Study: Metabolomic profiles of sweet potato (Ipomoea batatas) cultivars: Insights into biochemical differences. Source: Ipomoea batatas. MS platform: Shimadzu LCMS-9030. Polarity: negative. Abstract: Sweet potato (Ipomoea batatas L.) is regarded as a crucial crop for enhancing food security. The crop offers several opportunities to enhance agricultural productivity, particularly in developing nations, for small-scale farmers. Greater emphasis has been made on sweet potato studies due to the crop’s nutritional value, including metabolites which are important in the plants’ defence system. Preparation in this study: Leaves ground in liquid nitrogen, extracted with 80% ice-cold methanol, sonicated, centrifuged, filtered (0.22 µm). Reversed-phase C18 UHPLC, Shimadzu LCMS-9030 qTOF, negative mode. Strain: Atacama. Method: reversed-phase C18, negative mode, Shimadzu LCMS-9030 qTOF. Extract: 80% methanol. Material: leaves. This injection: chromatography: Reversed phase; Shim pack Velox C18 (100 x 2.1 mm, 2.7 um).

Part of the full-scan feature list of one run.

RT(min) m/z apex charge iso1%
4.15 311.1173 1.5e4 1 16
4.15 545.1312 9.1e3 1 37
4.16 497.1674 2.2e4 1 28
4.16 373.1872 7.8e3 1 25
4.16 681.2779 7.2e3 1 43
4.17 519.1154 1.1e4 1 27
4.18 563.1051 5.7e3 1 29
4.18 461.2396 1.3e4 1 28
4.18 677.4983 5.0e3 1 48
4.19 723.5042 7.7e4 1 43
4.19 379.0134 1.3e4 - -
4.19 713.4753 2.5e4 1 42
4.20 509.1674 8.5e3 1 32
4.20 469.1678 4.5e3 - -
4.22 505.2661 3.5e4 1 30
4.23 925.1527 9.4e3 1 42
4.23 467.1602 5.0e3 - -
4.24 409.0241 2.7e5 1 20
4.24 453.1710 1.2e5 1 25
4.24 841.0385 5.4e3 - -
4.24 314.0431 4.7e3 - -
4.24 617.2253 1.1e4 1 36
4.24 477.0116 7.1e3 - -
4.25 329.0670 5.2e3 - -
4.26 504.2540 6.8e3 - -
4.26 983.1948 6.2e3 1 47
4.27 487.1618 6.1e3 1 30
4.27 510.9631 5.1e3 - -
4.28 503.2506 2.3e4 - -
4.28 573.2383 6.9e3 - -
4.28 533.2403 5.4e3 - -
4.28 573.1625 4.6e4 1 33
4.29 529.1727 1.7e4 1 31
4.29 576.2540 6.6e3 - -
4.29 619.2408 3.6e4 1 35
4.29 463.2553 8.0e3 1 26
4.30 575.2511 1.9e4 - -
4.30 572.2545 8.6e3 - -
4.30 589.1940 5.8e3 1 29
4.31 414.1599 2.1e4 1 23
4.32 949.6730 2.7e4 - -
4.32 349.0503 8.2e3 1 20
4.33 579.2096 1.5e4 1 32
4.33 577.2759 1.1e4 1 36
4.33 621.2538 1.0e4 1 26
4.34 950.6763 1.6e4 1 34
4.34 535.2195 3.7e4 1 33
4.34 939.6441 2.0e4 1 57
4.36 577.2675 5.2e3 - -
4.36 479.1964 8.2e3 1 24
4.36 673.2890 4.8e3 1 59
4.36 759.2899 3.7e4 1 44
4.37 663.2672 6.7e3 1 41
4.37 715.2999 2.0e4 1 45
4.37 665.2828 1.9e4 1 36
4.38 621.2930 4.8e3 1 42
4.38 493.2253 5.8e3 - -
4.40 343.0084 1.7e4 - -
4.41 313.0357 4.9e3 - -
4.42 426.0423 1.2e4 1 21
4.42 423.0400 5.9e5 1 29
4.42 869.0695 5.2e4 - -
4.42 871.0714 1.1e4 - -
4.42 328.0592 4.5e3 - -
4.43 343.0828 1.2e4 - -
4.43 870.0727 2.1e4 - -
4.43 445.0218 8.4e3 1 24
4.44 343.0071 1.8e4 - -
4.44 939.1679 1.5e4 1 51
4.44 295.1222 8.8e3 - -
4.45 327.9763 6.9e3 - -
4.45 491.0273 1.7e4 1 23
4.48 492.2973 6.0e3 1 39
4.48 685.2893 8.0e3 - -
4.48 475.2193 7.9e3 - -
4.48 729.2792 9.8e3 1 43
4.50 487.2557 2.0e4 1 28
4.51 505.2662 9.7e3 1 35
4.51 225.0713 4.9e3 - -
4.52 395.0291 4.9e3 - -
4.53 395.0235 7.6e3 1 21
4.53 385.0935 7.3e3 1 23
4.54 393.0292 6.3e4 1 20
4.55 327.2180 1.3e4 1 22
4.62 647.2721 9.4e3 1 44
4.64 213.1496 8.4e3 - -
4.64 635.2359 1.7e4 1 34
4.66 591.2460 6.8e3 1 37
4.70 549.2352 6.0e3 - -
4.72 563.2145 6.1e3 1 36
4.75 683.2738 8.3e3 1 39
4.76 727.2635 1.2e4 1 44
4.78 207.1390 8.2e3 1 17
4.83 239.0877 5.5e3 1 21
4.88 293.1761 1.5e4 - -
4.98 487.2557 4.6e4 1 26
5.06 493.2216 4.6e3 - -
5.15 593.2648 4.6e3 - -
5.22 521.2766 5.4e3 - -
5.29 565.2792 6.3e3 1 30
5.40 575.3083 7.2e3 - -
5.44 309.2075 7.2e3 - -
5.47 447.2395 2.1e4 1 31
5.50 449.2550 1.7e4 1 29
5.60 126.9046 4.6e3 - -
6.02 293.2123 2.2e4 1 20
6.04 719.3509 5.2e3 - -
6.05 494.2848 7.3e3 1 23
6.06 461.2553 2.4e4 1 29
6.06 493.2815 2.4e4 - -
6.06 563.2544 4.7e3 1 34
6.08 575.2542 1.5e4 1 32
6.08 463.2707 2.4e4 - -
6.10 464.2742 6.6e3 - -
6.11 719.2224 8.6e3 1 59
6.13 265.1480 2.0e4 - -
6.18 547.2689 6.5e3 1 35
6.18 557.2975 1.3e4 1 32
6.19 779.3253 7.0e3 1 43
6.19 857.3414 4.5e3 1 45
6.20 774.3413 1.2e4 - -
6.20 941.5179 1.0e4 1 53
6.21 713.3370 1.0e5 - -
6.22 715.3419 9.7e3 - -
6.22 722.1527 8.9e3 - -
6.22 721.8661 5.6e3 - -
6.22 721.3805 2.6e5 - -
6.22 711.3381 2.5e5 - -
6.22 675.3615 1.9e5 1 37
6.22 397.1358 1.7e4 1 19
6.22 722.0636 9.0e3 - -
6.22 721.9987 8.9e3 1 70
6.22 721.9658 8.6e3 3 88
6.22 721.8377 7.7e3 1 57
6.22 739.3607 6.4e3 1 37
6.23 721.4147 6.9e4 1 20
6.23 721.4783 4.1e4 1 18
6.23 714.3395 3.6e4 - -
6.23 722.1237 1.1e4 - -
6.23 722.7163 4.6e3 2 133
6.23 722.8753 4.5e3 - -
6.23 722.3705 5.5e5 1 32
6.23 721.8979 9.1e3 1 43
6.24 725.3775 8.4e3 - -
6.24 415.1464 7.3e3 - -
6.24 722.6215 4.7e3 - -
6.24 722.6826 4.5e3 2 142
6.24 722.0936 1.1e4 2 54
6.24 722.0312 1.0e4 1 47
6.24 721.9321 9.1e3 1 42
6.24 721.8000 6.3e3 - -
6.24 723.0657 5.7e3 1 34
6.24 771.3589 2.7e4 1 42
6.24 721.7118 6.4e3 - -
6.24 723.1337 5.8e3 - -
6.24 722.9681 5.4e3 - -
6.24 443.1414 4.9e3 - -
6.25 712.3415 9.2e4 - -
6.25 738.3572 1.6e4 - -
6.25 722.8116 4.8e3 - -
6.25 723.2777 5.4e3 - -
6.25 722.6553 4.9e3 2 142
6.26 723.1002 7.7e3 - -
6.27 789.3542 5.0e4 1 38
6.28 757.3433 1.5e4 1 41
6.28 721.3658 7.3e5 - -
6.28 773.3379 3.1e4 - -
6.30 807.3133 1.0e4 - -
6.30 703.2277 6.6e3 1 57
6.31 697.3668 8.0e3 1 40
6.31 557.2981 6.3e3 1 37
6.32 808.3156 5.4e3 1 42
6.33 793.2973 6.1e3 1 51
6.34 577.1529 5.0e4 - -
6.37 578.9589 6.3e3 - -
6.37 578.9333 5.7e3 1 57
6.37 579.8694 4.7e3 - -
6.37 578.9888 6.5e3 - -
6.37 579.1273 4.8e3 - -
6.38 577.8656 8.9e3 3 87
6.38 518.2537 8.5e3 1 30
6.39 579.0207 5.6e3 3 55
6.39 577.9992 7.7e3 3 86
6.39 578.8515 4.9e3 2 63
6.39 578.7889 4.7e3 - -
6.39 577.2707 7.6e5 - -
6.39 593.2746 2.8e5 - -
6.39 577.9481 8.1e3 - -
6.40 527.2874 1.6e4 1 30
6.41 580.2738 4.1e4 - -
6.41 578.9034 6.0e3 - -
6.41 577.7160 6.0e3 - -
6.41 723.2102 5.3e3 - -
6.42 577.7757 9.7e3 - -
6.42 577.8355 8.7e3 3 128
6.42 578.2736 4.7e5 1 39
6.42 594.2780 8.3e4 - -
6.42 577.1474 7.9e4 - -
6.42 577.3124 6.1e4 - -
6.42 577.3697 4.0e4 - -
6.42 577.3392 3.1e4 - -
6.42 577.3970 2.0e4 2 43
6.42 577.4273 1.1e4 - -
6.42 577.4547 9.6e3 - -
6.42 577.6905 7.7e3 3 85
6.42 577.5789 7.5e3 3 108
6.42 577.6572 7.1e3 - -
6.42 578.8231 6.6e3 - -
6.42 578.8722 6.1e3 - -
6.43 577.8062 9.0e3 3 113
6.43 578.0516 8.1e3 - -
6.43 578.7325 4.6e3 - -
6.43 577.6180 7.9e3 - -
6.43 577.9730 7.6e3 - -
6.43 577.7463 7.5e3 - -
6.43 581.2756 9.2e3 1 23
6.46 733.2384 1.3e4 1 59
6.46 311.2020 1.0e4 - -
6.47 579.1596 6.0e3 1 32
6.47 646.2609 1.0e4 1 41
6.48 579.0916 4.6e3 - -
6.49 645.2577 3.1e4 - -
6.50 578.3357 4.6e3 - -
6.50 579.8688 4.6e3 1 30
6.50 309.1744 5.5e3 - -
6.51 559.3548 2.0e4 - -
6.51 559.3813 1.2e4 1 23
6.51 559.4114 1.1e4 - -
6.51 577.7156 4.6e3 - -
6.53 553.2720 2.0e4 1 31
6.53 474.2636 5.2e4 1 27
6.56 577.1388 2.7e4 - -
6.57 723.3825 1.6e5 1 38
6.57 677.3769 2.0e4 1 38
6.57 593.1567 4.5e3 - -
6.58 661.2622 7.8e3 - -
6.59 505.2584 1.3e4 1 30
6.62 513.3081 2.9e4 1 30
6.62 576.3037 7.6e3 - -
6.62 610.3093 5.1e3 - -
6.63 559.3139 6.3e5 1 44
6.63 611.2850 1.7e4 1 31
6.63 277.2175 1.3e4 1 21
6.63 549.2849 2.2e5 1 30
6.63 443.2213 5.0e4 1 25
6.63 957.5373 4.8e3 1 55
6.64 609.3059 1.6e4 - -
6.64 577.1453 1.1e4 - -
6.65 502.2951 8.4e3 1 30
6.65 613.2333 1.3e4 1 41
6.66 353.2009 7.7e3 - -
6.67 945.5374 6.6e3 1 59
6.68 713.3532 3.7e4 1 37
6.68 791.3700 7.9e3 1 41
6.68 775.3538 7.4e3 - -
6.69 499.2090 8.3e3 1 26
6.69 431.2213 1.2e5 1 25
6.69 419.2213 5.1e3 - -
6.70 562.3187 2.0e4 - -
6.71 795.3132 4.6e3 - -
6.71 809.3291 5.2e3 - -
6.72 529.3029 4.1e4 1 31
6.72 521.2727 9.7e3 1 22
6.72 433.2277 5.7e3 - -
6.73 563.3208 5.4e3 - -
6.73 520.2694 3.3e4 - -
6.74 699.3825 3.9e4 - -
6.74 476.2792 1.6e4 1 29
6.74 689.3535 8.1e3 1 39
6.76 397.2274 4.5e3 1 25
6.77 311.1690 1.8e4 - -
6.78 579.2858 3.5e5 1 32
6.78 695.2155 6.2e3 1 41
6.79 595.2904 5.1e5 1 34
6.80 598.2991 7.8e3 - -
6.82 553.2983 1.3e4 - -
6.82 551.2999 3.5e4 - -
6.83 663.2779 1.9e4 1 33
6.83 561.3292 1.4e5 1 33
6.83 579.1613 1.5e4 - -
6.83 552.3030 1.2e4 - -
6.85 504.3105 6.6e3 - -
6.86 647.2733 1.2e4 - -
6.87 579.1946 6.2e3 1 51
6.87 653.3768 4.6e3 1 36
6.88 699.3825 3.8e4 1 37
6.88 439.2475 5.5e3 1 28
6.90 505.3037 1.5e4 1 30
6.90 564.3320 2.2e4 1 30
6.90 544.2665 4.6e3 1 43
6.91 725.3982 1.2e4 1 38
6.91 476.2792 1.3e5 1 27
6.92 595.1699 8.3e3 - -
6.92 507.2738 1.3e4 1 28
6.93 576.2045 8.4e3 1 38
6.93 293.1794 5.8e3 1 21
6.94 961.5676 7.6e3 - -
6.94 964.5705 7.4e3 1 57
6.94 513.2246 1.9e4 - -
6.94 278.1530 4.9e3 - -
6.94 445.8059 4.8e3 - -
6.95 445.7859 5.8e3 - -
6.95 913.4638 1.4e4 1 46
6.95 446.1989 4.6e3 2 74
6.96 891.4818 3.6e4 1 51
6.96 962.5704 4.6e3 1 31
6.96 543.2140 6.2e3 1 28
6.96 445.5109 6.0e3 - -
6.96 445.9970 5.2e3 1 39
6.96 950.4882 4.8e3 - -
6.96 564.1363 6.7e3 - -
6.96 963.5243 5.2e3 1 49
6.97 277.1545 2.5e4 - -
6.97 445.2373 6.9e5 1 45
6.97 949.4851 8.5e3 - -
6.97 445.8339 5.6e3 1 43
6.97 445.6547 5.2e3 - -
6.97 445.5767 4.8e3 - -
6.98 277.2175 1.2e4 - -
6.98 445.8787 5.7e3 - -
6.98 446.0229 5.0e3 2 54
6.98 555.1589 5.6e3 - -
6.98 445.8534 4.5e3 - -
6.98 927.5031 5.6e3 - -
6.99 581.1838 2.1e4 - -
6.99 278.1570 4.8e3 - -
7.00 547.1654 1.0e4 - -
7.00 543.1676 5.0e3 - -
7.00 582.1862 7.5e3 - -
7.01 555.2857 2.8e5 1 29
7.02 545.1625 8.3e4 1 36
7.02 879.4818 2.7e4 1 47
7.02 915.5018 8.3e3 - -
7.02 433.2369 1.7e5 1 24
7.02 533.1624 5.1e3 1 39
7.02 867.4818 4.6e3 1 54
7.03 571.2902 3.5e4 1 29
7.04 435.2426 7.7e3 1 16
7.04 853.4661 7.2e3 1 43
7.05 555.1916 4.6e3 - -
7.08 514.2277 5.3e3 1 31
7.08 325.1848 2.1e4 - -
7.11 555.1810 5.4e3 - -
7.12 326.1880 5.0e3 - -
7.13 481.2583 3.6e5 1 26
7.13 963.5244 8.4e3 1 56
7.13 889.4845 4.5e3 1 46
7.14 549.2459 1.0e4 1 29
7.14 537.3295 6.9e3 1 29
7.15 407.2213 5.8e4 1 21
7.16 452.2792 6.8e3 - -
7.16 661.2775 6.1e3 - -
7.17 563.3448 5.0e3 - -
7.18 551.2611 5.9e3 - -
7.19 965.5391 5.7e3 1 47
7.19 483.2736 1.9e5 1 23
7.19 583.1985 9.8e3 1 36
7.21 598.3094 1.1e4 - -
7.22 581.3016 2.3e5 1 31
7.22 649.2891 6.8e3 1 33
7.23 597.3059 3.5e4 - -
7.23 409.2367 3.0e4 - -
7.24 410.2401 7.0e3 - -
7.25 547.3055 8.3e4 1 30
7.28 857.4973 4.8e3 - -
7.29 566.1526 1.3e4 1 36
7.29 545.1827 1.1e4 1 35
7.30 515.2403 2.3e4 1 25
7.30 447.9901 6.5e3 - -
7.30 448.7931 5.1e3 - -
7.30 547.1783 1.5e5 - -
7.30 448.0143 7.0e3 1 45
7.30 995.5659 4.5e3 1 52
7.31 478.2949 8.5e3 1 33
7.31 448.7410 6.6e3 1 33
7.31 588.1802 4.7e3 1 53
7.31 447.2533 7.9e5 - -
7.31 448.2562 4.5e5 1 18
7.31 549.1812 1.8e4 1 24
7.31 447.7250 1.2e4 - -
7.31 447.8710 8.0e3 - -
7.31 530.1754 7.9e3 - -
7.31 919.5015 5.2e3 - -
7.32 896.5170 5.0e4 - -
7.32 279.1688 4.1e4 1 23
7.32 545.2299 1.0e4 1 28
7.32 377.1434 9.8e3 1 34
7.32 447.5250 9.4e3 - -
7.32 447.8497 9.0e3 - -
7.32 447.5936 8.4e3 - -
7.32 447.9422 7.7e3 - -
7.32 548.1807 5.4e4 - -
7.32 447.6717 9.7e3 - -
7.32 448.6910 6.3e3 1 44
7.33 450.2625 1.2e4 - -
7.33 447.7496 1.1e4 - -
7.33 447.7765 1.0e4 - -
7.33 447.9191 6.7e3 - -
7.33 448.7655 4.6e3 - -
7.33 897.5198 1.5e4 - -
